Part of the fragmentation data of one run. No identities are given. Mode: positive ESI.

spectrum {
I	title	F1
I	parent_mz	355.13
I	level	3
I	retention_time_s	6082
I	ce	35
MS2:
267.117, 100%;
285.010, 10%
}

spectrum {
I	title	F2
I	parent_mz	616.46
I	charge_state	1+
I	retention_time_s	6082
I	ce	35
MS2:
238.073, 8%;
283.301, 5%;
356.828, 5%;
361.304, 4%;
372.881, 11%;
480.033, 5%;
562.601, 13%;
580.485, 45%;
586.651, 7%;
598.258, 100%;
598.869, 11%
}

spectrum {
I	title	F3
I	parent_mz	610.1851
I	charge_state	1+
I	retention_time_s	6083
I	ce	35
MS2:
267.177, 12%;
281.256, 4%;
355.056, 100%;
371.021, 4%;
414.935, 7%
}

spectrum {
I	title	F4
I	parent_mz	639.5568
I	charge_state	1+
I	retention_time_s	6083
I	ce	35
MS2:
221.077, 6%;
327.367, 11%;
344.362, 13%;
345.133, 6%;
369.308, 13%;
371.403, 33%;
389.382, 38%;
392.970, 6%;
406.814, 11%;
422.177, 14%;
584.638, 8%;
590.420, 6%;
611.585, 40%;
621.418, 100%
}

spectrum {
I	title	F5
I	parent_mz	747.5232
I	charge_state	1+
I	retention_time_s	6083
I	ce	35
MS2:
231.950, 15%;
287.158, 12%;
541.693, 11%;
664.269, 100%
}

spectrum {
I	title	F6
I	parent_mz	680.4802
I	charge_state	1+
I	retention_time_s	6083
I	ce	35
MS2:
300.086, 33%;
323.048, 32%;
331.069, 21%;
335.161, 37%;
410.988, 49%;
503.153, 38%;
551.980, 32%;
583.869, 40%;
587.704, 41%;
613.336, 32%;
631.533, 42%;
637.401, 61%;
662.479, 100%;
663.396, 64%
}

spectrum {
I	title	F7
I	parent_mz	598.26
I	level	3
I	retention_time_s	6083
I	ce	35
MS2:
243.120, 58%;
462.142, 100%
}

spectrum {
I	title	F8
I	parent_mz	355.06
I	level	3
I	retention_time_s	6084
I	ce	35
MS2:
267.108, 100%;
284.706, 7%
}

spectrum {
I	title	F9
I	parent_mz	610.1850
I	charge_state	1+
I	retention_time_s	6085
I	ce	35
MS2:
267.039, 11%;
281.142, 13%;
284.992, 4%;
355.024, 100%;
356.061, 52%;
370.994, 3%;
576.820, 4%;
578.159, 3%;
592.922, 7%;
593.811, 4%
}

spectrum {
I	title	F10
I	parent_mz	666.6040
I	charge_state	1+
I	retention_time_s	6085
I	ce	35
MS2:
292.217, 44%;
355.936, 35%;
360.158, 36%;
373.749, 53%;
419.148, 49%;
426.416, 44%;
466.079, 49%;
552.034, 81%;
553.480, 67%;
554.799, 50%;
568.093, 100%;
589.470, 49%;
592.253, 75%;
610.499, 64%
}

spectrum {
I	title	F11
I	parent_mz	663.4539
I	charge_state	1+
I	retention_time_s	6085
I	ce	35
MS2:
469.028, 4%;
496.465, 4%;
551.280, 8%;
552.274, 38%;
607.546, 20%;
608.455, 100%
}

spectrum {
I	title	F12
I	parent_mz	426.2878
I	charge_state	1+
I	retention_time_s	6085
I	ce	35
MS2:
198.996, 12%;
230.811, 9%;
237.184, 3%;
272.170, 4%;
313.313, 10%;
339.171, 10%;
358.048, 21%;
366.167, 14%;
373.410, 5%;
385.145, 13%;
391.477, 8%;
400.107, 14%;
408.326, 100%
}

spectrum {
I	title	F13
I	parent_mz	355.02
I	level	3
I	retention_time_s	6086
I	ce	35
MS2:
266.998, 100%;
284.804, 11%;
339.163, 16%
}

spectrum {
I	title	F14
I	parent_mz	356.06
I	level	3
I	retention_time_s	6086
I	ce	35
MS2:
222.249, 4%;
267.014, 34%;
268.059, 100%;
284.908, 6%;
285.987, 22%;
339.921, 4%
}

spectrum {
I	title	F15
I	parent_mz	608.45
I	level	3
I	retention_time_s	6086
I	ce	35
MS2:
496.357, 14%;
551.348, 17%;
552.319, 100%
}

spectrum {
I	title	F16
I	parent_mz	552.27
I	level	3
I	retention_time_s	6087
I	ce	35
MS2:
495.187, 7%;
496.416, 100%
}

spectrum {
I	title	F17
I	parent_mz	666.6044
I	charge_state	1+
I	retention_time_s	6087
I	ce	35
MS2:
311.756, 20%;
385.172, 22%;
391.452, 13%;
435.270, 31%;
504.817, 24%;
547.845, 17%;
553.682, 19%;
554.422, 22%;
610.403, 100%;
630.462, 28%;
637.709, 44%;
648.602, 69%;
649.956, 25%;
654.678, 27%
}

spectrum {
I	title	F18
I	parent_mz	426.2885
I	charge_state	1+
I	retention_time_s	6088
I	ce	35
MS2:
142.974, 9%;
219.227, 11%;
245.194, 20%;
266.181, 15%;
280.761, 25%;
282.929, 12%;
329.290, 25%;
336.987, 11%;
339.379, 39%;
341.262, 17%;
380.785, 8%;
391.245, 8%;
397.272, 42%;
408.241, 100%
}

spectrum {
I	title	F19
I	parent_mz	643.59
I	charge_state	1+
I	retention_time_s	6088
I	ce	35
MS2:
315.690, 34%;
337.282, 15%;
370.989, 16%;
433.303, 35%;
507.492, 58%;
537.219, 17%;
541.464, 16%;
573.438, 30%;
594.035, 30%;
594.773, 31%;
599.995, 28%;
612.415, 20%;
625.207, 42%;
626.258, 100%
}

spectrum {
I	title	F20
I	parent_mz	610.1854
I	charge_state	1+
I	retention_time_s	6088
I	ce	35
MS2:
220.969, 7%;
267.006, 13%;
267.830, 10%;
281.066, 6%;
355.068, 100%;
356.041, 56%;
593.189, 5%
}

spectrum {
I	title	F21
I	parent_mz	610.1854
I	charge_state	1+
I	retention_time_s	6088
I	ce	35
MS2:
241.745, 21%;
251.015, 10%;
267.138, 23%;
269.112, 14%;
355.029, 100%;
355.972, 48%;
357.032, 65%;
402.242, 19%;
477.519, 15%;
558.357, 9%;
563.374, 17%;
574.861, 10%;
578.069, 11%;
595.400, 30%
}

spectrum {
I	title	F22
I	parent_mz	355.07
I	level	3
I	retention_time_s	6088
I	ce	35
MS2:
267.133, 100%;
339.251, 4%
}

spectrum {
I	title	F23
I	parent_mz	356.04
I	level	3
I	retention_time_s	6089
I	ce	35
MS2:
266.958, 84%;
268.123, 100%;
269.959, 5%;
285.160, 8%;
286.084, 9%
}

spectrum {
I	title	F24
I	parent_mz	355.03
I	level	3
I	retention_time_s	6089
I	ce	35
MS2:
267.027, 100%;
284.990, 27%
}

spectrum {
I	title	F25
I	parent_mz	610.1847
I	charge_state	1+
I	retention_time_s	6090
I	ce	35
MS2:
252.191, 3%;
268.187, 4%;
355.064, 79%;
356.075, 100%;
371.343, 9%;
372.055, 3%;
578.241, 3%;
593.317, 5%;
594.134, 17%
}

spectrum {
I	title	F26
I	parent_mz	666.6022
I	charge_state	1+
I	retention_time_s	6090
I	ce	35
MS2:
219.799, 15%;
283.336, 12%;
317.139, 38%;
357.847, 38%;
471.712, 30%;
529.716, 12%;
552.364, 28%;
553.172, 22%;
556.635, 19%;
610.642, 100%;
612.788, 13%;
630.768, 56%;
647.357, 12%;
650.074, 13%
}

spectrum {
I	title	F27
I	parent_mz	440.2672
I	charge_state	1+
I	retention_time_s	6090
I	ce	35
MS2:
145.079, 10%;
173.011, 16%;
184.946, 20%;
369.345, 17%;
373.265, 10%;
383.788, 43%;
391.019, 16%;
393.395, 12%;
396.145, 24%;
399.489, 14%;
403.699, 18%;
404.974, 24%;
422.254, 100%;
423.295, 50%
}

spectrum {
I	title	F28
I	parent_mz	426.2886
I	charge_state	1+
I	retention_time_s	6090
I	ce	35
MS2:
141.005, 7%;
149.085, 5%;
270.978, 3%;
281.291, 4%;
290.357, 7%;
307.305, 5%;
314.348, 4%;
335.831, 3%;
339.321, 34%;
348.106, 12%;
380.869, 17%;
391.399, 12%;
408.094, 100%;
409.305, 6%
}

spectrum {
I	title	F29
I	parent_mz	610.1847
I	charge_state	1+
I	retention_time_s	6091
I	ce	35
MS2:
221.173, 11%;
240.073, 14%;
252.101, 11%;
267.103, 17%;
267.957, 15%;
283.181, 13%;
287.291, 13%;
355.067, 100%;
356.052, 83%;
357.122, 99%;
371.106, 15%;
579.077, 16%;
594.090, 8%;
595.239, 24%
}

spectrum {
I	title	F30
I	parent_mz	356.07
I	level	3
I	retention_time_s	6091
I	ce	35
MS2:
267.088, 24%;
268.088, 100%;
286.306, 4%;
312.902, 4%
}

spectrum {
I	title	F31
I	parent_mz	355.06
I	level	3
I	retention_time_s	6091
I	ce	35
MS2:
129.951, 4%;
266.978, 100%;
267.610, 3%;
285.157, 9%;
307.569, 4%
}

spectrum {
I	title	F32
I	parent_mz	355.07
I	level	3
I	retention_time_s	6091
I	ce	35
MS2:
219.827, 10%;
266.564, 9%;
267.184, 100%;
284.993, 10%;
339.092, 5%
}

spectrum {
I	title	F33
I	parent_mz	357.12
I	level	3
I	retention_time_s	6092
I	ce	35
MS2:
267.183, 27%;
268.971, 100%;
284.987, 7%;
286.886, 12%;
330.330, 4%
}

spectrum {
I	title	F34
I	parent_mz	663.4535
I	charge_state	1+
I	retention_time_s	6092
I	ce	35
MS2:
495.443, 5%;
551.382, 61%;
607.368, 100%
}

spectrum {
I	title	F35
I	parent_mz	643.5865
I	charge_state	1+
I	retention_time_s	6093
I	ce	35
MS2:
309.270, 9%;
392.195, 8%;
434.135, 8%;
457.052, 8%;
469.795, 29%;
536.326, 11%;
554.425, 9%;
568.126, 8%;
573.231, 16%;
608.003, 8%;
611.846, 30%;
625.347, 100%;
626.026, 38%;
626.639, 9%
}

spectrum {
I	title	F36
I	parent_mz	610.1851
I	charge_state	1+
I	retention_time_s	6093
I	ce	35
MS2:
221.865, 10%;
266.991, 33%;
269.196, 12%;
282.216, 34%;
345.315, 18%;
355.129, 100%;
356.214, 53%;
357.148, 75%;
400.125, 13%;
417.336, 13%;
556.434, 11%;
578.726, 19%;
594.826, 32%;
595.563, 16%
}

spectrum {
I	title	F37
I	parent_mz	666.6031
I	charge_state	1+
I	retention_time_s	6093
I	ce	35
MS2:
337.210, 29%;
415.164, 29%;
449.089, 16%;
457.663, 26%;
459.343, 28%;
481.209, 71%;
597.467, 87%;
611.009, 33%;
623.876, 21%;
649.064, 57%;
649.789, 100%
}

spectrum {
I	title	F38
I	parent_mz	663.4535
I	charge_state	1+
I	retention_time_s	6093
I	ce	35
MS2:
496.381, 15%;
551.302, 12%;
552.274, 46%;
607.623, 9%;
608.390, 100%
}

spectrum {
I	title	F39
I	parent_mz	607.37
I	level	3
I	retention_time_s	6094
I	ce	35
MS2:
495.355, 23%;
551.409, 100%
}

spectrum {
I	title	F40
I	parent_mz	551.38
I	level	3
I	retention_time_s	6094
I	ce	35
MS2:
495.288, 100%
}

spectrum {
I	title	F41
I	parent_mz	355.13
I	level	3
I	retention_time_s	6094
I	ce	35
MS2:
267.176, 100%;
269.242, 3%;
285.119, 17%;
339.002, 8%;
340.341, 9%
}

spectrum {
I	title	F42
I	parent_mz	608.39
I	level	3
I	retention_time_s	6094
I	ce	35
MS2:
495.145, 3%;
496.305, 30%;
551.211, 20%;
552.276, 100%
}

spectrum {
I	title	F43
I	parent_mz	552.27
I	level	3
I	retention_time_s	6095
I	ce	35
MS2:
241.823, 3%;
439.218, 4%;
496.321, 100%
}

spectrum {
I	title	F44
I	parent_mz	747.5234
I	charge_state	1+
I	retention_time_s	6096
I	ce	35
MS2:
442.216, 6%;
482.041, 22%;
566.934, 33%;
612.356, 5%;
663.447, 100%;
675.848, 33%;
688.527, 8%;
693.818, 21%;
712.975, 37%;
719.605, 13%
}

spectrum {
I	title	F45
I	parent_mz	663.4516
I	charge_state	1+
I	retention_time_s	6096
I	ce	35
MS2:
495.183, 4%;
551.406, 41%;
607.336, 100%
}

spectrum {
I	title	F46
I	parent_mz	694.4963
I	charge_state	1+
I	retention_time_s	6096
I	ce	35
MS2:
607.341, 6%;
663.375, 100%
}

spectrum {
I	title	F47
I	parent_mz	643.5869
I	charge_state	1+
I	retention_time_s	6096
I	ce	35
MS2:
296.855, 14%;
356.133, 14%;
371.009, 26%;
372.013, 13%;
434.411, 15%;
457.529, 21%;
483.557, 14%;
491.240, 13%;
508.222, 14%;
586.500, 16%;
607.129, 19%;
612.183, 26%;
625.490, 49%;
626.233, 100%
}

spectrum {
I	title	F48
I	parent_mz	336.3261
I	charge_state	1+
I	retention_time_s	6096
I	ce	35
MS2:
133.117, 3%;
181.085, 6%;
198.199, 7%;
221.130, 5%;
231.214, 3%;
253.982, 7%;
301.290, 46%;
317.998, 7%;
319.337, 100%
}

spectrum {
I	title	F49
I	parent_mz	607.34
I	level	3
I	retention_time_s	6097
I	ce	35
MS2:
495.230, 40%;
551.375, 100%
}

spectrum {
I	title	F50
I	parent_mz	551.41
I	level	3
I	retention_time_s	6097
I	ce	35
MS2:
439.356, 9%;
495.390, 100%
}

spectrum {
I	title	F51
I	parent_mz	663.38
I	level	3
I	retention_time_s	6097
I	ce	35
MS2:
495.211, 4%;
551.354, 51%;
607.417, 100%
}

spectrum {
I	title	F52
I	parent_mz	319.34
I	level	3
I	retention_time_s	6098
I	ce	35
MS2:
95.024, 23%;
107.003, 8%;
135.182, 21%;
147.129, 10%;
149.115, 7%;
165.218, 16%;
233.190, 14%;
235.233, 12%;
249.004, 46%;
273.063, 10%;
301.169, 100%;
301.774, 6%
}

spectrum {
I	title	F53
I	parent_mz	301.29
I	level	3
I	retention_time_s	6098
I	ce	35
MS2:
94.954, 62%;
120.800, 69%;
147.141, 48%;
161.287, 22%;
175.097, 94%;
177.125, 31%;
189.128, 96%;
193.144, 68%;
203.323, 88%;
219.106, 74%;
231.296, 100%;
245.333, 84%
}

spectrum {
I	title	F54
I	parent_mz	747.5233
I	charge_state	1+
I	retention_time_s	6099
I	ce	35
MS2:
300.092, 9%;
409.844, 8%;
539.265, 21%;
548.701, 17%;
607.506, 7%;
611.139, 9%;
612.526, 7%;
635.490, 10%;
645.608, 7%;
659.930, 20%;
663.410, 100%;
712.693, 15%;
716.020, 11%;
728.920, 18%
}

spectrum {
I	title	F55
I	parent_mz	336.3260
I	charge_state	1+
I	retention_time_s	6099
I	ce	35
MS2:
170.123, 3%;
205.199, 3%;
221.084, 3%;
224.186, 4%;
238.161, 4%;
240.219, 6%;
301.322, 54%;
319.257, 100%
}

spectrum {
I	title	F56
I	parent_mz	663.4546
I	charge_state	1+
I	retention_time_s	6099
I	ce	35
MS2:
495.345, 4%;
551.356, 36%;
607.336, 100%
}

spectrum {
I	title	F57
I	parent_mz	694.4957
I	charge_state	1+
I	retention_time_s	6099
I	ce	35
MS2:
607.360, 13%;
663.352, 100%
}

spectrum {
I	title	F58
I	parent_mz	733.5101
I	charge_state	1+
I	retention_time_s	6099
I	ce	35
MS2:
508.421, 7%;
611.389, 25%;
612.244, 100%;
714.318, 24%;
715.700, 84%;
716.417, 35%
}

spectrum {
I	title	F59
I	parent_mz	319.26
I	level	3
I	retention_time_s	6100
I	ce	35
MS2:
109.471, 4%;
117.226, 4%;
121.050, 11%;
149.225, 9%;
174.979, 9%;
177.165, 10%;
193.159, 16%;
209.840, 7%;
220.652, 6%;
235.336, 19%;
247.285, 15%;
261.329, 4%;
275.270, 7%;
301.281, 100%
}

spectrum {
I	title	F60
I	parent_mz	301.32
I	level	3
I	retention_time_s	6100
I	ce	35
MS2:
84.164, 13%;
120.838, 19%;
135.113, 58%;
146.812, 10%;
151.262, 12%;
165.180, 9%;
175.016, 49%;
178.980, 33%;
188.970, 100%;
203.113, 19%;
205.305, 11%;
216.986, 42%;
231.070, 28%;
233.339, 16%
}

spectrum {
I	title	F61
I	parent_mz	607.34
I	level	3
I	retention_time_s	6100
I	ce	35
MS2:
495.455, 36%;
551.320, 100%
}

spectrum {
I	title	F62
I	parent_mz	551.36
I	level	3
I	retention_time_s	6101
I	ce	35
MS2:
495.424, 100%
}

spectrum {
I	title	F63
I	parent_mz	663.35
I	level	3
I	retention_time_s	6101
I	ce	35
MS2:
495.455, 8%;
551.285, 45%;
607.355, 100%
}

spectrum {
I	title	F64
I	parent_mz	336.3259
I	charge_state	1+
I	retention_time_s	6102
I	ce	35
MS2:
252.175, 3%;
280.291, 4%;
301.344, 44%;
318.719, 7%;
319.391, 100%
}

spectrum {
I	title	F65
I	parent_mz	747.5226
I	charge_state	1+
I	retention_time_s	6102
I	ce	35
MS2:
315.284, 4%;
429.885, 13%;
521.847, 8%;
607.531, 21%;
611.632, 19%;
612.463, 31%;
661.372, 12%;
663.522, 100%;
677.766, 9%;
716.203, 7%
}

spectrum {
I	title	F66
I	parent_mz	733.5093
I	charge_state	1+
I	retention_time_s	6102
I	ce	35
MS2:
314.237, 20%;
353.215, 10%;
363.282, 12%;
373.223, 17%;
386.184, 14%;
391.349, 6%;
504.416, 20%;
519.025, 17%;
612.098, 69%;
673.071, 25%;
698.459, 6%;
715.311, 46%;
716.315, 100%;
733.506, 13%
}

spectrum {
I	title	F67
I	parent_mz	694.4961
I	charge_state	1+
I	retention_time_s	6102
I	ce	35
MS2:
607.447, 7%;
663.375, 100%
}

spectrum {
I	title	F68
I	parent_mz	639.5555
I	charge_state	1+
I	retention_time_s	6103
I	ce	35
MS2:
369.326, 13%;
370.252, 16%;
371.332, 37%;
388.760, 24%;
389.362, 31%;
390.241, 26%;
406.941, 12%;
430.282, 8%;
591.591, 8%;
611.542, 51%;
612.580, 21%;
621.406, 56%;
622.514, 100%;
623.424, 8%
}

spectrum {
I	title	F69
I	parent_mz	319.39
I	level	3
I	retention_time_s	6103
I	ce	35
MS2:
109.239, 10%;
121.087, 5%;
149.166, 3%;
161.198, 7%;
163.318, 6%;
189.339, 4%;
203.262, 10%;
207.535, 7%;
237.212, 5%;
272.958, 11%;
301.377, 100%
}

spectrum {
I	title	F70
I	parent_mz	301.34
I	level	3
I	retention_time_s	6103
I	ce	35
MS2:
105.064, 30%;
108.868, 25%;
133.059, 45%;
147.050, 100%;
149.174, 53%;
151.025, 29%;
161.064, 46%;
175.000, 76%;
177.286, 49%;
189.183, 98%;
217.328, 53%;
231.172, 23%;
245.310, 39%;
259.098, 42%
}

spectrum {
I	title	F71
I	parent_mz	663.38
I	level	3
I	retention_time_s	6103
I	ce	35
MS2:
495.273, 8%;
551.461, 38%;
607.341, 100%;
607.958, 4%
}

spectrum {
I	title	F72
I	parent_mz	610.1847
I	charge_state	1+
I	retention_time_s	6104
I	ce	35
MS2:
267.126, 17%;
281.087, 9%;
355.061, 100%;
371.072, 7%;
591.590, 7%
}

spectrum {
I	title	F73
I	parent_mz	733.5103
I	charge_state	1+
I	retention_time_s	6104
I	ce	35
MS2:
269.214, 8%;
315.885, 8%;
330.090, 12%;
467.297, 13%;
519.685, 9%;
522.166, 9%;
595.398, 10%;
597.210, 21%;
611.497, 31%;
612.177, 100%;
627.930, 7%;
663.440, 18%;
715.341, 59%;
716.360, 89%
}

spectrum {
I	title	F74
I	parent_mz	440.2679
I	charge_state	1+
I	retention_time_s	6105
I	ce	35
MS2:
135.052, 16%;
149.082, 16%;
177.162, 13%;
297.328, 37%;
327.334, 32%;
335.182, 9%;
339.274, 9%;
371.096, 9%;
404.429, 18%;
405.191, 11%;
409.135, 13%;
421.050, 10%;
422.377, 100%;
423.430, 48%
}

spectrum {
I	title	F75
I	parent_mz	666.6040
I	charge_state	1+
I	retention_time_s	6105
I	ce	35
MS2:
320.278, 21%;
389.246, 9%;
529.211, 4%;
585.276, 8%;
588.830, 11%;
611.268, 10%;
616.781, 4%;
631.783, 8%;
649.664, 100%;
650.492, 14%
}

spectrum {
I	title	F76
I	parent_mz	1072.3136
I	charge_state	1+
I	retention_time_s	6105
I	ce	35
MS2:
632.154, 47%;
726.513, 57%;
798.205, 100%;
817.513, 32%
}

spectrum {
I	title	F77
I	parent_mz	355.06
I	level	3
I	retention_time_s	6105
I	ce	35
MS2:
267.080, 100%;
284.802, 7%;
339.163, 4%
}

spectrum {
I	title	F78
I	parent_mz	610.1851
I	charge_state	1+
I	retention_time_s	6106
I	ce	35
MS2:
221.053, 5%;
267.056, 19%;
281.151, 9%;
355.071, 100%;
370.946, 6%;
591.693, 5%;
592.821, 4%
}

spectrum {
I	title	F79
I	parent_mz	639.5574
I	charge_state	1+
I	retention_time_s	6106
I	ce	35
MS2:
369.139, 14%;
371.429, 28%;
373.176, 8%;
387.320, 25%;
388.280, 7%;
389.217, 50%;
406.834, 20%;
417.057, 6%;
507.060, 7%;
513.825, 6%;
603.219, 10%;
604.001, 15%;
611.507, 54%;
621.475, 100%
}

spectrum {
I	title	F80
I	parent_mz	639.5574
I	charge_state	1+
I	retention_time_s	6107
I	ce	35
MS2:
223.027, 9%;
303.378, 7%;
341.264, 11%;
351.434, 13%;
372.163, 22%;
374.070, 10%;
389.438, 23%;
412.124, 8%;
558.266, 23%;
611.690, 8%;
612.579, 49%;
621.686, 100%;
622.311, 24%;
623.285, 15%
}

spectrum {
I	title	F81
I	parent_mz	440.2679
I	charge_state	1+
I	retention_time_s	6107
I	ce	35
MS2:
175.195, 13%;
231.086, 29%;
267.293, 7%;
277.150, 10%;
281.133, 13%;
291.960, 13%;
314.895, 9%;
348.963, 11%;
357.276, 15%;
391.241, 30%;
404.121, 18%;
421.118, 37%;
422.180, 100%;
423.164, 23%
}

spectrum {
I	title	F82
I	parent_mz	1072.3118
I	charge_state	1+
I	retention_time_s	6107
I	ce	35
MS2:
1056.062, 100%
}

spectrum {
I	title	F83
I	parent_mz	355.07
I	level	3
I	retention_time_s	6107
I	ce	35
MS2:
267.021, 100%;
284.904, 10%;
339.184, 6%
}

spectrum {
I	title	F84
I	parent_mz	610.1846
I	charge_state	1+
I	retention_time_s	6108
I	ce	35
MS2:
221.074, 6%;
267.106, 13%;
281.213, 5%;
355.076, 100%;
371.182, 8%;
415.142, 4%;
576.982, 3%;
591.594, 6%;
592.706, 4%
}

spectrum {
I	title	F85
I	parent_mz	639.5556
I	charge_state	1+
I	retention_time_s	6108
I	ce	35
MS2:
201.189, 7%;
248.816, 9%;
369.267, 10%;
371.382, 23%;
387.408, 11%;
389.306, 54%;
406.954, 12%;
537.618, 7%;
554.718, 12%;
555.650, 8%;
583.685, 8%;
611.487, 48%;
621.637, 100%;
622.682, 13%
}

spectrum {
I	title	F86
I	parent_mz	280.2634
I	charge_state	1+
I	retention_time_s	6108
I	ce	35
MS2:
132.962, 4%;
151.101, 3%;
164.932, 5%;
169.870, 7%;
198.219, 3%;
221.175, 3%;
245.304, 65%;
249.152, 30%;
263.224, 100%
}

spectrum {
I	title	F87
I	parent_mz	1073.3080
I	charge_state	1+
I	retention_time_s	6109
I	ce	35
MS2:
419.663, 22%;
487.251, 58%;
615.673, 60%;
771.526, 73%;
799.257, 64%;
802.777, 73%;
848.632, 44%;
867.840, 36%;
891.064, 25%;
901.443, 51%;
910.736, 60%;
969.335, 100%;
1054.473, 95%
}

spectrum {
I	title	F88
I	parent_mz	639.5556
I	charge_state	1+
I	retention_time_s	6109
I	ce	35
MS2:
287.171, 15%;
369.351, 29%;
389.299, 35%;
390.297, 23%;
407.035, 29%;
527.182, 24%;
580.185, 20%;
594.883, 28%;
604.729, 34%;
611.776, 18%;
612.807, 91%;
621.705, 100%;
622.650, 35%;
623.363, 62%
}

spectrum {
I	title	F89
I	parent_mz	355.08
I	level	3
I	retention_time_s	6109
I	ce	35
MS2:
267.113, 100%;
285.032, 11%;
339.091, 4%
}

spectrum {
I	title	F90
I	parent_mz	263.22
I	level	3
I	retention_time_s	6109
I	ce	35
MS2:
120.962, 6%;
123.026, 6%;
135.048, 4%;
147.026, 4%;
149.135, 5%;
150.976, 8%;
161.146, 4%;
175.248, 7%;
179.122, 8%;
191.158, 4%;
245.234, 100%
}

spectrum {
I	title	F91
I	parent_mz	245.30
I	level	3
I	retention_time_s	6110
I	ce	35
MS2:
93.011, 11%;
118.985, 17%;
121.078, 22%;
123.223, 11%;
133.080, 21%;
135.168, 32%;
147.045, 100%;
149.204, 49%;
151.190, 13%;
161.170, 68%;
163.150, 68%;
175.347, 52%;
189.286, 44%;
203.174, 14%
}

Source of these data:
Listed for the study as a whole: food metagenome, blank sample
Acquired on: LTQ-FT (Thermo Fisher Scientific)
Sample: food: Honey; organism: food metagenome
Title: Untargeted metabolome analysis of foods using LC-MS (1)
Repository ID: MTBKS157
